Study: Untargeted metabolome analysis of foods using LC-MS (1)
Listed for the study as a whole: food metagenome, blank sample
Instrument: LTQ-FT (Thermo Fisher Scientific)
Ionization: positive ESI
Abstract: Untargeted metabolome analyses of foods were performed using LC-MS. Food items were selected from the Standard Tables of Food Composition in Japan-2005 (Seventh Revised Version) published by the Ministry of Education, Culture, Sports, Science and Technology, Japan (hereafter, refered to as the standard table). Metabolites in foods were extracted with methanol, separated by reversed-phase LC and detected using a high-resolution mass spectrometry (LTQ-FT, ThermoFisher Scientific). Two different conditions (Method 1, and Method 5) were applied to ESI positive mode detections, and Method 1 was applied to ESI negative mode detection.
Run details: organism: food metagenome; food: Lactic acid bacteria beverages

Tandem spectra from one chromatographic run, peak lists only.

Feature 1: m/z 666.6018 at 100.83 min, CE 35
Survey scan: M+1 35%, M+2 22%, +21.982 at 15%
strong (>30%): 290.975 336.343 402.970 430.929 546.375 558.296 599.540 601.708 628.560 648.720
medium (5-30%): 225.003 268.160 280.158 402.332 529.521 589.294 620.235 634.916

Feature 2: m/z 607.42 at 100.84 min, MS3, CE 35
strong (>30%): 495.338 551.375

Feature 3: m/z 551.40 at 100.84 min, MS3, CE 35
strong (>30%): 495.300
medium (5-30%): 439.383

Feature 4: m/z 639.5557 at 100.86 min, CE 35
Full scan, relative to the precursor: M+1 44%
strong (>30%): 389.348 611.597 621.482
medium (5-30%): 369.310 371.389 387.328 582.961 583.576
weak (<5%): 233.195 327.124 406.268 406.918 425.371 549.411 598.479 622.566

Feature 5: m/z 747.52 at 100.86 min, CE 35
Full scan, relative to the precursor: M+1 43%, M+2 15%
strong (>30%): 663.356
medium (5-30%): 393.250 413.206 463.805 508.453 611.426 728.843
weak (<5%): 269.882 525.499 612.432 689.319 691.747 704.728 729.614 730.495

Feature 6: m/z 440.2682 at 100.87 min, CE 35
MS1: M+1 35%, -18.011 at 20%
strong (>30%): 422.184
medium (5-30%): 125.038 142.965 163.189 225.019 259.309 277.020 280.255 334.178 362.987 370.275 375.143 380.238 384.278 387.359 404.762 423.355
weak (<5%): 283.223

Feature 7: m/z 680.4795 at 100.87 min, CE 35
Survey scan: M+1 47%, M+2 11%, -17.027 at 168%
strong (>30%): 613.549 644.043 648.564 662.474 663.489
medium (5-30%): 331.257 345.272 353.318 407.253 413.976 452.118 550.763 560.788 586.555 603.045 645.476 647.566 649.653

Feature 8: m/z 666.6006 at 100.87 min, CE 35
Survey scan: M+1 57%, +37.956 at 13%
strong (>30%): 553.259 610.411 630.364 648.480 649.480
medium (5-30%): 265.126 435.469 523.019 531.464 558.636 569.106 581.382 608.657 609.409 616.841 622.491 631.068 647.513

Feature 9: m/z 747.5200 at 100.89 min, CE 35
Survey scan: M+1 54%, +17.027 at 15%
strong (>30%): 663.303
medium (5-30%): 341.151 353.319 374.349 508.069 569.130 659.614 687.937 700.426 729.432 730.314
weak (<5%): 525.283 663.921 701.526 704.136 705.657 728.256

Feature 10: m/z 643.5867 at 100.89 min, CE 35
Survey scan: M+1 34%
strong (>30%): 434.147 601.733 607.121 624.820 625.528 626.414 628.653
medium (5-30%): 280.027 372.178 376.330 431.022 432.412 457.469 480.846 508.268 548.091 573.004 612.147

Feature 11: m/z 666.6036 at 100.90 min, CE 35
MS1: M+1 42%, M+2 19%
strong (>30%): 458.385 581.639 610.420 632.547 634.834 635.811 649.241
medium (5-30%): 243.078 332.995 373.314 392.249 413.463 471.392 556.280 562.955 595.947 604.375 617.296

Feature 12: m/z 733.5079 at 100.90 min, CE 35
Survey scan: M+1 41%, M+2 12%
strong (>30%): 611.313 612.234 715.206 716.364
medium (5-30%): 313.236 415.343 451.120 631.227 698.313 701.434
weak (<5%): 347.139 361.423 446.519 463.829 595.637 635.388 645.691 689.840

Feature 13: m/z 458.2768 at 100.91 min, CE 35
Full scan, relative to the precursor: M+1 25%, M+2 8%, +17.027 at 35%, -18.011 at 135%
strong (>30%): 207.026 386.449 408.356 439.296 440.208 441.234
medium (5-30%): 204.891 207.968 258.859 279.342 313.869 379.228 387.219 409.398 417.191 421.701 423.306 427.402

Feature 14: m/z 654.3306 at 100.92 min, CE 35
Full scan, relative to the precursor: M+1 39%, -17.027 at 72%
strong (>30%): 635.658 637.436
medium (5-30%): 383.365 443.067 599.589 636.635
weak (<5%): 267.935 385.172 389.316 425.965 558.769 591.269

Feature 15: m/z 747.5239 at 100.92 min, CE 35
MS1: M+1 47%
strong (>30%): 612.332 663.055 663.713 729.095 730.180
medium (5-30%): 249.186 325.009 375.359 417.809 538.822 569.293 570.601 607.615 611.242 685.328 689.105 715.660 716.430

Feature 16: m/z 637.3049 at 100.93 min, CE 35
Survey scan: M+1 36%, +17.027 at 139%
strong (>30%): 581.317
medium (5-30%): 525.288
weak (<5%): 523.461

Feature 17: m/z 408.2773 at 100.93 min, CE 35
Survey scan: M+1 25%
strong (>30%): 377.205
medium (5-30%): 136.916 195.080 240.983 325.998 327.007 337.286 359.043 372.779
weak (<5%): 183.084 211.247 257.242

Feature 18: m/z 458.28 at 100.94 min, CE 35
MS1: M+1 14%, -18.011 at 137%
strong (>30%): 409.033 439.467 440.296 441.420
medium (5-30%): 187.096 207.135 265.260 296.913 315.116 349.178 369.277 392.956 405.310 406.268 408.199 417.230 422.340 427.365

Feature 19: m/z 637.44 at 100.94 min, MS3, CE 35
strong (>30%): 581.383
medium (5-30%): 525.299

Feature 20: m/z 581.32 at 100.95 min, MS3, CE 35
strong (>30%): 525.300
medium (5-30%): 469.263

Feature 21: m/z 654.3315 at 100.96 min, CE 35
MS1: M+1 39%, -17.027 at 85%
strong (>30%): 637.330
medium (5-30%): 599.604 635.614
weak (<5%): 383.302 443.376

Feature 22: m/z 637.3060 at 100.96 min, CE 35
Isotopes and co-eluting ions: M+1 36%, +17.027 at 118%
strong (>30%): 581.396
medium (5-30%): 525.281

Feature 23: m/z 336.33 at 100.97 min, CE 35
strong (>30%): 319.361
medium (5-30%): 301.367 318.212
weak (<5%): 135.129 221.156 226.156 238.237

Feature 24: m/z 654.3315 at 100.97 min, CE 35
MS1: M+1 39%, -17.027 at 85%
strong (>30%): 638.138
medium (5-30%): 636.675
weak (<5%): 444.366 445.515 613.114 619.717

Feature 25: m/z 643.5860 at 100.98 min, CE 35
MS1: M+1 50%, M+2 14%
strong (>30%): 420.312 434.122 506.618 573.262 594.332 612.302 625.505 626.279
medium (5-30%): 301.224 433.123 451.537 508.185 510.873 530.626 544.917 597.062 608.581 624.432

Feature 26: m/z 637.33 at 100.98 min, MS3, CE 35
strong (>30%): 581.390
medium (5-30%): 525.307

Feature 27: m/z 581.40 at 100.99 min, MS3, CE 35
strong (>30%): 525.263
medium (5-30%): 469.279

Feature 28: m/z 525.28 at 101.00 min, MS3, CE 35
strong (>30%): 469.233
medium (5-30%): 413.189

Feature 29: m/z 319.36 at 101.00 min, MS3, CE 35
strong (>30%): 301.366
medium (5-30%): 108.968 133.024 175.200
weak (<5%): 149.012 162.977 203.100 237.167 261.296 292.288

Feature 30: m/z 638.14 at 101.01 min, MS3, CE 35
strong (>30%): 582.219
medium (5-30%): 525.423 526.310 581.316

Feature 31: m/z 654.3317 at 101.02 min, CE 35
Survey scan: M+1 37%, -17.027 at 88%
strong (>30%): 637.364
medium (5-30%): 635.563 636.719

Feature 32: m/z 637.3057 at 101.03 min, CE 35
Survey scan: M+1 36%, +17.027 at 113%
strong (>30%): 581.364
medium (5-30%): 525.323

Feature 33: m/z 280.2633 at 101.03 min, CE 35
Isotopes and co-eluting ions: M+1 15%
strong (>30%): 245.207 263.263
medium (5-30%): 248.937
weak (<5%): 165.215

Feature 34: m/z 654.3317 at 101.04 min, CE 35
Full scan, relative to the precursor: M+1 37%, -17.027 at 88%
strong (>30%): 638.215
medium (5-30%): 636.683

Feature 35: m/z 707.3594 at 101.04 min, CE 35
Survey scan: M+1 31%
strong (>30%): 637.305
weak (<5%): 467.670 680.183

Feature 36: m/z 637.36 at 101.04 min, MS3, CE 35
strong (>30%): 581.285
medium (5-30%): 525.419

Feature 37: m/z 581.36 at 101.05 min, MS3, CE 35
strong (>30%): 525.245
medium (5-30%): 469.198

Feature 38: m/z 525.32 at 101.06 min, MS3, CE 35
strong (>30%): 469.223
medium (5-30%): 413.098

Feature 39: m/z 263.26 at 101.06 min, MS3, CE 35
strong (>30%): 245.199
medium (5-30%): 163.165
weak (<5%): 149.071 151.070 161.143 179.126 189.108 191.204 203.232

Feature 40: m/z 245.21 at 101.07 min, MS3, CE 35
strong (>30%): 132.982 135.049 147.105 149.090 161.118 163.230 175.021 189.236 203.076 217.157
medium (5-30%): 93.165 105.019 119.257 120.880 123.121 137.079 150.970 176.874

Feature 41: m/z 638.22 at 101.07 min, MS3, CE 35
strong (>30%): 526.452 582.472
medium (5-30%): 497.657 525.687

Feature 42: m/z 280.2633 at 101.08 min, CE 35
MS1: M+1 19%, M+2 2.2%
strong (>30%): 245.218 263.151
weak (<5%): 165.124 179.079

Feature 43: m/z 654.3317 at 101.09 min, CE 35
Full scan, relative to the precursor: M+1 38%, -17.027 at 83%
strong (>30%): 638.359
medium (5-30%): 636.469 637.412
weak (<5%): 402.266

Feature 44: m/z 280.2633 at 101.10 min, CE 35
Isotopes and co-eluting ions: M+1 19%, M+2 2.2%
strong (>30%): 264.307
medium (5-30%): 245.309
weak (<5%): 180.070

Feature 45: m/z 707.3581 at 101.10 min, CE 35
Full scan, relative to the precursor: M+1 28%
strong (>30%): 637.263
medium (5-30%): 411.349 653.795 663.328 676.003 680.091 688.498 689.502
weak (<5%): 284.156 519.484 589.816 631.623 664.762 675.157

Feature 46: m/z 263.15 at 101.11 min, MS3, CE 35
strong (>30%): 245.292
medium (5-30%): 165.153 175.154 189.020
weak (<5%): 80.988 135.024 146.990 151.135 161.141 163.153 203.072

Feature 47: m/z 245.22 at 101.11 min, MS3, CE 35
strong (>30%): 133.003 146.936 149.137 161.074 163.148 175.144 189.141 203.207 217.172
medium (5-30%): 94.990 104.918 106.989 119.076 121.001 122.958 135.092 151.119 177.302

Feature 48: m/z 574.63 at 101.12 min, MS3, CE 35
strong (>30%): 322.352 558.543
medium (5-30%): 181.132 203.030 295.264 304.258 312.389 320.428 321.347 323.392 392.593 556.633 559.386
weak (<5%): 182.075 227.969 300.060 438.428 557.407

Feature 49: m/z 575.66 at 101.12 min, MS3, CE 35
strong (>30%): 558.726
medium (5-30%): 262.402 304.575 313.151 320.441 321.824 352.485 406.444 420.399 462.368 559.622
weak (<5%): 192.063 204.251 210.231 323.487 339.066 391.155 535.017

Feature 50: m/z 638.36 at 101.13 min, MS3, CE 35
strong (>30%): 581.409 582.295
medium (5-30%): 526.457
weak (<5%): 519.379

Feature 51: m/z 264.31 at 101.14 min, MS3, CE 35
strong (>30%): 246.320
medium (5-30%): 176.119 190.166
weak (<5%): 136.170 149.992 162.048 204.154 218.048

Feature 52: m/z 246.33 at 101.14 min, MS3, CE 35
strong (>30%): 148.032 150.152 161.291 162.121 164.198 176.196 190.127
medium (5-30%): 107.988 122.021 132.964 135.190 147.107 149.231 163.044 175.506 189.059 204.082 218.251

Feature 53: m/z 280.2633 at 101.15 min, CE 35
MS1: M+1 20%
strong (>30%): 245.221 263.190

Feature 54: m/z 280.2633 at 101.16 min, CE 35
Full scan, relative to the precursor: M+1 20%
strong (>30%): 246.241 264.204
medium (5-30%): 245.227

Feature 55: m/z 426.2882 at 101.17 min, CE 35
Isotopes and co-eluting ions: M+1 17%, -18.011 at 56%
strong (>30%): 395.217 407.497 408.309
medium (5-30%): 151.034 170.924 217.066 218.948 281.215 284.019 320.369 332.282 355.073 370.398 380.330 384.284 385.194 390.277 409.259

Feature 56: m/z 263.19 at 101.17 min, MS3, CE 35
strong (>30%): 245.217
medium (5-30%): 163.182 165.115
weak (<5%): 132.982 135.141 149.053 160.998 175.165 177.124 189.078 205.239

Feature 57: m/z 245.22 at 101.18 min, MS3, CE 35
strong (>30%): 133.067 135.035 147.043 149.137 161.164 163.057 175.138 189.189 203.147 217.097
medium (5-30%): 80.943 92.859 94.925 107.007 119.046 121.001 136.991 177.230

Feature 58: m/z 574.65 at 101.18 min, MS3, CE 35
strong (>30%): 322.247 558.592
medium (5-30%): 262.314 304.219 312.378 320.270 559.608
weak (<5%): 260.245 285.461 323.346 556.855

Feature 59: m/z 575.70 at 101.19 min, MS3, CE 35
strong (>30%): 192.162 323.025 558.362 559.699
medium (5-30%): 262.053 304.510 465.828 497.491

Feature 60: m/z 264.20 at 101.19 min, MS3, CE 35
strong (>30%): 246.246
medium (5-30%): 150.112 176.048
weak (<5%): 148.065 149.213 162.033 164.126 165.054 190.215

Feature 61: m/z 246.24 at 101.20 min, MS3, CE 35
strong (>30%): 133.141 133.948 148.122 150.226 161.031 162.171 164.165 176.151 189.067 190.066 204.091 218.329
medium (5-30%): 120.014 121.323 136.039 147.099 163.107 175.099

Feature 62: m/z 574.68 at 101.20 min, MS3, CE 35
strong (>30%): 322.370 558.550
medium (5-30%): 189.283 304.313 312.381 320.473 321.100 323.407 392.605 476.675 559.681
weak (<5%): 199.197 262.263 274.537 276.457 318.393 366.584 407.636

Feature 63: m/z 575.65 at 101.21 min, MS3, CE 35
strong (>30%): 320.501 322.455 323.483 558.554 560.049
medium (5-30%): 189.202 191.003 193.284 225.321 261.516 264.109 302.330 303.325 324.595 379.629 476.992 519.501 559.304

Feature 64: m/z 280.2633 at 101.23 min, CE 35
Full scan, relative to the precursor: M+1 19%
strong (>30%): 246.244 264.202
medium (5-30%): 263.171

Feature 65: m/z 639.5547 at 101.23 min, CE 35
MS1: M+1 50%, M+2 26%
strong (>30%): 389.120 621.488
medium (5-30%): 369.056 371.326 406.891 583.310 611.676
weak (<5%): 387.247 582.271

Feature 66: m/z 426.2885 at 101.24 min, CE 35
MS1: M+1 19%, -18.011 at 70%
strong (>30%): 408.333
medium (5-30%): 280.971 337.778 341.342 355.282 377.239 380.147 391.205 395.256 398.362 409.054
weak (<5%): 140.998 202.154 229.100 292.986 352.110 367.151 382.324

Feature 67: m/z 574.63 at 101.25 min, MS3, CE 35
strong (>30%): 558.673
medium (5-30%): 167.131 210.211 262.288 304.466 320.485 322.430 366.507 477.611 556.522 559.449
weak (<5%): 294.269 296.502 321.561 382.575 447.473

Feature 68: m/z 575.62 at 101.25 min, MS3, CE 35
strong (>30%): 558.593
medium (5-30%): 234.298 254.400 266.401 302.667 304.118 305.123 315.316 320.378 322.354 323.119 364.304 392.349 406.336 479.594 547.647 556.904 559.725

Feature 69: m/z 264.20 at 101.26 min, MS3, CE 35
strong (>30%): 246.192
medium (5-30%): 136.094
weak (<5%): 121.110 133.272 135.101 150.159 164.141 166.109 204.201

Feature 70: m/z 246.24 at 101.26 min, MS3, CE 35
strong (>30%): 134.101 149.053 161.126 162.143 164.129 176.157 189.087 190.193 204.207
medium (5-30%): 119.178 121.102 134.956 136.020 137.160 147.242 148.159 175.182 218.118

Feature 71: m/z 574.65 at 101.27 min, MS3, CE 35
strong (>30%): 320.363 322.300 558.524
medium (5-30%): 201.147 213.343 225.369 262.486 304.361 305.385 393.005 406.514 423.453 435.760 490.608 557.266 559.617
weak (<5%): 295.258 323.628

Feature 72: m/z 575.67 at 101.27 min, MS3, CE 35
strong (>30%): 304.389 322.321 323.283 558.447 559.662
medium (5-30%): 225.194 262.366 263.546 280.390 295.292 302.453 305.144 320.343 366.171 490.316 502.032 523.905 569.575

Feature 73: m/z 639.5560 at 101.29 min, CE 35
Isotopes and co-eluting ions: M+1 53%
strong (>30%): 611.518 621.571
medium (5-30%): 371.355 388.442 389.316 407.134 467.490 563.227 583.420
weak (<5%): 278.971 341.285 405.334 469.073 545.330 593.355 594.283 597.773 601.603

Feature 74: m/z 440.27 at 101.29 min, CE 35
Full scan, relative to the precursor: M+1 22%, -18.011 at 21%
strong (>30%): 422.052
medium (5-30%): 203.038 213.221 261.278 353.351 357.250 383.683 384.361 386.269 393.430 403.416 404.245 405.103 408.450
weak (<5%): 245.185 260.132 379.222 381.966
